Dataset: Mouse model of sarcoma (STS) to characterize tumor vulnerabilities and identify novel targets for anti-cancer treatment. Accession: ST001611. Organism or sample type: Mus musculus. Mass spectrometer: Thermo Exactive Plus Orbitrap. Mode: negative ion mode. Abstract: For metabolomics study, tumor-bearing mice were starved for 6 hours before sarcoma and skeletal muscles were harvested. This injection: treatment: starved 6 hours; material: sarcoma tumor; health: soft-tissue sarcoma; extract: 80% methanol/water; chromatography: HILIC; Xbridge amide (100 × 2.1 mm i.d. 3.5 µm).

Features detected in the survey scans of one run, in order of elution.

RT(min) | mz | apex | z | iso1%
3.78 | 235.109 | 3.3e4 | - | -
3.78 | 244.130 | 2.2e4 | - | -
3.78 | 819.590 | 2.0e4 | 1 | 55
3.78 | 113.036 | 1.3e4 | - | -
3.78 | 132.067 | 1.1e4 | - | -
3.78 | 300.182 | 9.9e3 | - | -
3.78 | 152.534 | 9.5e3 | - | -
3.78 | 366.105 | 9.1e3 | - | -
3.78 | 201.077 | 8.8e3 | - | -
3.80 | 135.024 | 2.1e4 | - | -
3.80 | 132.030 | 1.4e4 | - | -
3.80 | 107.987 | 1.2e4 | - | -
3.80 | 262.087 | 1.1e4 | - | -
3.80 | 872.572 | 8.8e3 | - | -
3.82 | 217.119 | 2.1e5 | 1 | 10
3.82 | 135.025 | 3.8e4 | - | -
3.82 | 205.065 | 1.4e4 | - | -
3.82 | 117.929 | 1.1e4 | - | -
3.82 | 132.996 | 1.0e4 | - | -
3.85 | 241.012 | 5.7e4 | - | -
3.85 | 125.001 | 1.4e4 | - | -
3.87 | 99.009 | 3.6e5 | - | -
3.87 | 189.058 | 7.0e4 | - | -
3.87 | 284.089 | 4.7e4 | - | -
3.87 | 91.040 | 2.9e4 | - | -
3.87 | 298.106 | 2.9e4 | - | -
3.87 | 777.581 | 2.0e4 | 1 | 43
3.87 | 235.063 | 1.8e4 | - | -
3.87 | 338.110 | 1.8e4 | - | -
3.87 | 188.061 | 1.7e4 | - | -
3.87 | 204.034 | 1.5e4 | - | -
3.87 | 153.992 | 1.3e4 | - | -
3.87 | 233.047 | 1.0e4 | - | -
3.87 | 84.734 | 8.7e3 | - | -
3.87 | 111.000 | 8.6e3 | - | -
3.89 | 788.550 | 1.0e5 | - | -
3.89 | 791.596 | 2.0e4 | 1 | 47
3.89 | 235.076 | 1.7e4 | - | -
3.89 | 771.520 | 1.6e4 | - | -
3.89 | 205.052 | 1.2e4 | - | -
